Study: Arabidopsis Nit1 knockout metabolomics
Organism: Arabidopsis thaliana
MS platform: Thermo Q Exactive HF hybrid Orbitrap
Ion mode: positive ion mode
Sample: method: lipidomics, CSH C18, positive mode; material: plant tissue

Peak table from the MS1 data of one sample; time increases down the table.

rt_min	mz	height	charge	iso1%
11.64	141.001	3.9e6	1	8
11.65	752.726	5.6e5	1	46
11.66	370.344	4.0e6	-	-
11.66	1016.917	3.7e6	1	78
11.66	261.258	7.4e5	-	-
11.66	367.337	7.0e5	-	-
11.66	241.195	6.4e5	-	-
11.66	147.117	5.1e6	1	8
11.66	175.148	5.0e6	1	10
11.66	135.117	4.2e6	1	8
11.66	181.171	4.0e6	2	14
11.66	257.227	3.4e6	-	-
11.66	203.180	2.8e6	1	10
11.66	707.672	2.7e6	1	50
11.66	219.211	2.4e6	1	11
11.66	181.176	2.4e6	2	13
11.66	386.378	2.4e6	-	-
11.66	259.242	2.2e6	-	-
11.66	189.164	2.2e6	-	-
11.66	181.422	2.1e6	-	-
11.66	233.227	2.0e6	-	-
11.66	287.274	1.9e6	1	22
11.66	273.258	1.9e6	-	-
11.66	217.195	1.8e6	-	-
11.66	285.258	1.8e6	-	-
11.66	371.314	1.7e6	-	-
11.66	229.195	1.7e6	1	11
11.66	247.242	1.7e6	-	-
11.66	360.828	1.6e6	-	-
11.66	313.289	1.5e6	-	-
11.66	133.101	1.5e6	-	-
11.66	367.407	1.5e6	-	-
11.66	205.195	1.4e6	-	-
11.66	181.427	1.4e6	-	-
11.66	378.181	1.4e6	-	-
11.66	215.180	1.3e6	-	-
11.66	163.148	1.1e6	-	-
11.66	725.761	1.0e6	-	-
11.66	271.242	1.0e6	-	-
11.66	301.289	1.0e6	-	-
11.66	159.117	9.0e5	-	-
11.66	131.086	8.8e5	-	-
11.66	737.696	8.6e5	1	34
11.66	245.227	8.4e5	-	-
11.66	193.195	8.3e5	-	-
11.66	732.663	7.6e5	-	-
11.66	746.632	7.2e5	-	-
11.67	304.213	1.2e6	-	-
11.67	201.164	1.0e6	-	-
11.67	179.180	7.4e5	-	-
11.69	751.707	8.7e5	-	-
11.69	299.274	6.6e5	-	-
11.69	260.246	5.1e5	-	-
11.69	369.317	2.8e6	-	-
11.69	369.301	1.4e6	-	-
11.69	938.870	1.1e6	1	82
11.69	745.627	9.9e5	-	-
11.69	360.835	9.5e5	-	-
11.69	447.347	9.1e5	-	-
11.69	378.175	8.7e5	-	-
11.70	387.382	6.8e5	-	-
11.70	258.230	6.7e5	-	-
11.71	812.580	1.2e6	1	43
11.72	836.823	2.0e6	1	80
11.72	413.802	6.0e5	-	-
11.73	912.854	1.6e6	1	81
11.73	613.572	9.4e5	1	50
11.73	891.794	8.0e5	1	53
11.74	931.826	1.6e6	1	58
11.74	957.841	6.5e5	-	-
11.74	406.794	5.2e5	-	-
11.74	131.163	2.8e6	-	-
11.74	163.133	1.9e6	-	-
11.74	214.100	1.2e6	-	-
11.76	698.661	4.5e6	1	56
11.76	244.721	1.6e6	2	26
11.76	1005.914	1.6e6	1	97
11.76	999.830	1.5e6	1	68
11.76	244.972	1.2e6	-	-
11.76	244.729	1.0e6	-	-
11.76	477.446	9.2e5	1	32
11.76	409.383	7.5e5	1	31
11.76	244.980	7.5e5	-	-
11.76	327.305	6.9e5	-	-
11.76	1041.815	6.3e5	1	80
11.76	381.352	5.5e5	-	-
11.76	531.494	5.2e5	1	24
11.77	784.550	2.3e6	1	53
11.77	1048.984	7.4e5	1	87
11.78	341.321	8.1e5	1	18
11.78	392.778	1.7e6	2	40
11.79	545.509	1.2e6	1	53
11.81	874.839	1.1e6	1	70
11.81	1004.917	6.0e5	-	-
11.81	919.826	1.9e6	1	65
11.81	619.619	1.7e6	1	53
11.82	226.952	6.3e5	-	-
11.83	908.866	1.0e6	1	68
11.83	216.923	6.1e5	-	-
11.83	214.106	6.0e5	-	-
11.85	966.902	3.7e6	1	72
11.85	413.267	2.6e6	1	26
11.85	324.217	7.3e5	-	-
11.85	971.856	5.9e5	1	77
11.85	317.115	5.6e5	-	-
11.87	940.886	2.4e6	1	78
11.87	1018.933	6.2e5	1	64
11.88	131.163	2.9e6	-	-
11.89	551.556	9.4e5	1	43
11.89	850.839	8.4e5	1	58
11.89	1071.960	5.7e5	-	-
11.90	1049.904	5.2e6	1	91
11.90	749.697	3.6e6	1	58
11.90	824.823	3.2e6	1	59
11.90	766.724	1.3e6	1	66
11.90	1072.967	7.2e5	1	41
11.90	840.612	5.4e5	1	43
11.90	261.232	5.3e5	2	27
11.90	214.074	6.1e5	-	-
11.91	214.102	1.3e6	-	-
11.93	1127.063	2.6e6	1	94
11.93	876.855	5.2e5	1	66
11.95	214.106	5.9e5	-	-
11.95	812.581	7.2e5	1	55
11.96	619.618	5.1e6	1	38
11.96	914.870	4.9e6	1	79
11.96	864.854	3.8e6	1	67
11.96	985.872	2.6e6	1	77
11.96	1006.935	2.0e6	1	77
11.96	238.721	1.8e6	2	24
11.96	890.870	1.8e6	1	74
11.96	784.549	1.4e6	1	38
11.96	238.972	1.2e6	-	-
11.96	217.195	1.1e6	-	-
11.96	392.778	1.1e6	2	39
11.96	477.446	1.0e6	1	37
11.96	238.729	1.0e6	-	-
11.96	341.321	1.0e6	-	-
11.96	369.352	9.8e5	-	-
11.96	613.572	9.1e5	1	38
11.96	381.352	8.7e5	-	-
11.96	409.383	8.6e5	1	15
11.96	189.164	7.8e5	-	-
11.96	149.133	7.7e5	-	-
11.96	238.979	7.5e5	-	-
11.96	599.556	6.5e5	-	-
11.96	285.258	6.2e5	-	-
11.96	1024.981	6.0e5	1	71
11.96	531.493	5.9e5	-	-
11.96	273.258	5.6e5	-	-
11.96	463.430	5.4e5	-	-
11.96	395.368	5.3e5	-	-
11.96	975.832	5.2e5	1	89
11.96	245.226	5.2e5	-	-
11.97	1018.289	1.7e6	-	-
11.97	636.645	1.0e6	1	60
11.97	327.305	8.5e5	-	-
11.97	259.242	7.0e5	-	-
11.98	131.163	3.3e6	-	-
11.98	921.841	1.3e6	1	60
11.98	1006.890	5.5e5	-	-
11.99	545.509	9.9e5	-	-
11.99	950.892	8.4e5	1	56
12.00	988.305	9.1e5	2	95
12.01	1054.799	3.8e6	2	138
12.01	868.645	8.4e5	1	45
12.01	434.825	6.7e5	2	75
12.02	1020.949	2.9e6	1	77
12.02	766.724	2.7e6	1	64
12.02	1054.299	1.6e6	-	-
12.02	904.885	1.1e6	1	60
12.02	261.736	8.8e5	-	-
12.02	261.987	6.6e5	-	-
12.02	261.745	5.1e5	-	-
12.03	1073.979	6.7e5	1	86
12.03	968.918	1.6e6	1	70
12.03	214.102	1.3e6	-	-
12.04	687.682	1.3e6	1	58
12.05	902.871	8.6e5	1	84
12.05	1091.808	5.0e6	2	161
12.05	1091.308	2.1e6	-	-
12.05	852.854	1.1e6	1	65
12.06	1061.324	7.2e5	2	187
12.07	1113.011	2.7e6	1	98
12.07	397.383	7.7e5	-	-
12.07	980.938	6.7e5	-	-
12.08	1013.904	6.4e5	1	88
12.08	918.901	4.8e6	1	72
12.08	681.634	3.3e6	1	61
12.08	1128.317	3.1e6	2	193
12.08	214.080	1.5e6	-	-
12.08	896.675	1.5e6	1	58
12.08	448.841	1.2e6	2	70
12.08	613.571	9.3e5	1	54
12.08	1098.334	7.0e5	2	196
12.08	1195.126	6.0e5	1	116
12.09	619.619	4.6e6	1	51
12.09	987.889	1.7e6	1	78
12.09	698.661	1.6e6	1	49
12.09	636.645	1.2e6	-	-
12.09	637.649	8.7e5	-	-
12.09	897.841	7.4e5	1	66
12.09	947.857	6.8e5	1	61
12.10	434.826	6.2e5	2	58
12.11	1165.327	3.6e6	2	216
12.11	1136.343	1.5e6	2	133
12.11	545.509	8.3e5	1	46
12.11	1053.936	7.4e5	1	61
12.12	749.697	5.1e6	1	62
12.12	1027.920	2.3e6	1	80
12.12	766.724	1.9e6	1	59
12.12	932.917	1.5e6	1	57
12.12	688.685	1.2e6	1	21
12.12	445.368	1.0e6	-	-
12.12	704.708	7.1e5	1	47
12.12	1074.996	6.4e5	1	86
12.12	958.932	5.9e5	1	81
12.12	255.736	5.1e5	-	-
12.13	687.682	1.7e6	-	-
12.13	1172.352	5.8e5	2	199
12.13	543.493	9.0e5	-	-
12.13	930.901	8.0e5	1	53
12.13	924.706	5.8e5	1	46
12.14	1115.027	3.4e6	1	88
12.14	131.163	3.4e6	-	-
12.14	535.431	1.7e6	1	45
12.14	462.857	5.1e5	2	68
12.16	448.841	7.6e5	2	43
12.16	896.675	6.8e5	1	52
12.16	214.109	5.1e5	-	-
12.16	1036.981	1.4e6	1	96
12.16	996.949	1.2e6	1	74
12.17	970.933	5.2e6	1	72
12.17	946.933	1.3e6	1	76
12.18	920.917	5.5e6	1	75
12.18	681.634	1.4e6	-	-
12.18	619.619	1.4e6	1	47
12.18	1015.919	6.1e5	1	58
12.18	1077.011	2.7e6	1	97
12.18	397.384	7.5e5	-	-
12.19	749.697	1.4e6	1	55
12.19	1055.951	6.0e5	1	103
12.20	986.964	3.0e6	1	88
12.20	687.682	1.9e6	1	67
12.20	492.405	1.2e6	1	36
12.20	704.708	8.2e5	-	-
12.20	958.933	7.4e5	1	73
12.20	965.904	5.2e5	-	-
12.21	1091.027	2.6e6	1	76
12.21	1024.979	6.7e5	1	76
12.21	214.102	1.5e6	-	-
12.22	1055.017	7.0e5	-	-
12.22	130.161	6.3e5	-	-
12.22	1037.001	5.2e5	1	61
12.23	150.027	5.0e6	-	-
12.23	1065.011	1.8e6	1	86
12.23	613.572	1.2e6	1	41
12.23	1003.918	5.0e5	-	-
12.24	948.949	1.3e6	1	82
12.25	131.163	3.8e6	-	-
12.25	1079.028	2.5e6	1	72
12.25	214.101	1.3e6	-	-
12.26	141.001	4.4e6	-	-
12.26	988.980	2.2e6	1	81
12.26	397.384	7.5e5	1	31
12.27	225.210	1.4e6	-	-
12.27	1119.058	6.5e5	1	67
12.27	213.191	5.9e5	-	-
12.28	1026.996	5.1e6	1	87
12.28	850.618	1.8e6	1	66
12.28	211.194	1.8e6	-	-
12.28	613.572	9.7e5	-	-
12.29	936.949	5.2e5	-	-
12.29	1071.983	7.0e5	1	104
12.29	1133.073	5.8e5	1	73
12.30	1107.058	2.2e6	1	75
12.30	976.981	1.1e6	1	72
12.30	627.572	5.5e5	-	-
12.31	367.336	1.3e6	1	32
12.31	1081.043	7.5e5	1	86
12.31	1017.011	7.0e5	-	-
12.33	1055.027	2.0e6	1	79
12.33	1077.054	9.8e5	1	87
12.33	614.575	5.3e5	-	-
12.34	681.635	3.7e6	1	59
12.34	698.662	1.3e6	1	55
12.34	1100.014	1.1e6	1	98
12.34	964.980	1.1e6	1	52
12.34	121.671	9.4e5	-	-
12.34	121.782	7.7e5	-	-
12.34	1005.011	2.5e6	1	78
12.34	214.074	7.3e5	-	-
12.35	1135.089	5.2e6	1	76
12.35	130.162	5.1e5	-	-
12.36	1109.074	7.8e5	1	67
12.36	1027.979	5.1e6	1	74
12.36	659.635	4.3e6	1	42
12.36	1049.962	3.6e6	1	80
12.36	1115.084	1.9e6	1	105
12.36	1129.102	5.2e5	1	93
12.37	1083.058	1.6e6	1	82
12.39	749.697	9.9e5	1	68
12.39	1033.043	3.7e6	1	75
12.39	619.619	1.1e6	1	44
12.39	279.145	7.3e5	-	-
12.39	210.084	5.1e5	-	-
12.40	167.034	1.2e6	-	-
12.40	1177.137	1.2e6	1	97
12.40	1137.105	1.1e6	1	99
12.40	1073.075	9.0e5	-	-
12.41	279.141	8.8e5	-	-
12.42	1151.121	5.1e6	1	97
12.42	149.030	5.5e5	-	-
12.43	478.390	4.7e6	-	-
12.43	209.081	3.7e6	-	-
12.43	1191.153	3.3e6	1	81
12.43	191.071	3.0e6	1	14
12.43	1061.074	1.6e6	1	91
12.43	532.440	6.5e5	-	-
12.43	380.280	2.2e6	-	-
12.43	1101.105	1.3e6	1	86
12.43	393.291	8.3e5	-	-
12.46	1179.152	9.8e5	1	118
12.47	1089.105	8.1e5	1	74
12.47	1029.903	5.3e5	1	79
12.48	131.163	4.7e6	-	-
12.48	352.249	1.1e6	-	-
12.48	130.162	8.9e5	-	-
12.48	338.342	8.7e5	1	35
12.48	141.001	4.7e6	-	-
12.48	367.268	2.8e6	-	-
12.48	479.393	1.6e6	1	23
12.48	214.106	1.1e6	-	-
12.48	160.023	7.0e5	-	-
12.48	381.284	6.9e5	-	-
12.49	283.275	5.5e5	-	-
12.50	131.163	4.4e6	-	-
12.50	163.133	1.8e6	-	-
12.53	149.016	5.4e5	-	-
12.53	121.029	5.4e5	-	-
12.54	265.144	6.5e5	-	-
12.56	159.011	1.6e6	-	-
12.57	149.018	9.0e5	-	-
12.61	214.102	1.5e6	-	-
12.63	435.323	5.2e5	1	21
12.65	141.001	4.1e6	-	-
12.65	338.233	7.7e5	-	-
12.66	236.072	3.7e6	1	11
12.66	323.197	1.4e6	1	16
12.66	132.138	1.1e6	-	-
12.67	413.267	4.0e6	1	23
12.68	131.163	4.7e6	1	5
12.69	144.175	1.1e6	1	14
12.69	206.894	5.2e5	-	-
12.70	216.923	3.4e6	1	2
12.70	247.167	2.8e6	1	13
12.70	156.113	2.2e6	1	9
12.70	352.898	1.4e6	-	-
12.70	420.886	1.3e6	-	-
12.70	488.873	9.4e5	-	-
12.70	129.102	8.1e5	-	-
12.70	429.241	6.5e5	-	-
12.70	178.095	5.6e5	-	-
12.70	410.857	5.3e5	-	-
12.70	284.911	5.2e5	-	-
12.71	362.927	3.0e6	-	-
12.71	430.914	2.9e6	-	-
12.71	317.115	2.6e6	1	17
12.71	498.902	1.8e6	-	-
12.71	294.940	1.4e6	-	-
12.71	566.890	1.2e6	-	-
12.71	158.964	1.1e6	-	-
12.71	556.861	7.4e5	-	-
12.71	422.882	5.3e5	-	-
12.71	760.823	5.1e5	-	-
12.71	242.121	2.1e6	1	11
12.71	187.058	1.7e6	1	20
12.71	258.098	1.6e6	-	-
12.71	252.046	8.4e5	-	-
12.71	488.956	6.6e5	-	-
12.72	300.145	3.4e6	-	-
12.72	284.994	1.2e6	-	-
12.72	200.074	1.1e6	1	7
12.72	420.969	6.0e5	-	-
12.73	324.217	5.0e6	1	19
12.73	128.954	2.4e6	-	-
12.73	198.957	1.4e6	-	-
12.73	264.929	8.8e5	-	-
12.73	258.150	6.4e5	-	-
12.75	430.914	1.1e6	1	9
12.75	230.141	6.4e5	1	20
12.75	352.898	6.4e5	-	-
12.75	294.940	6.1e5	-	-
12.76	226.952	4.5e6	-	-
12.76	362.927	1.2e6	-	-
12.80	164.921	1.2e6	-	-
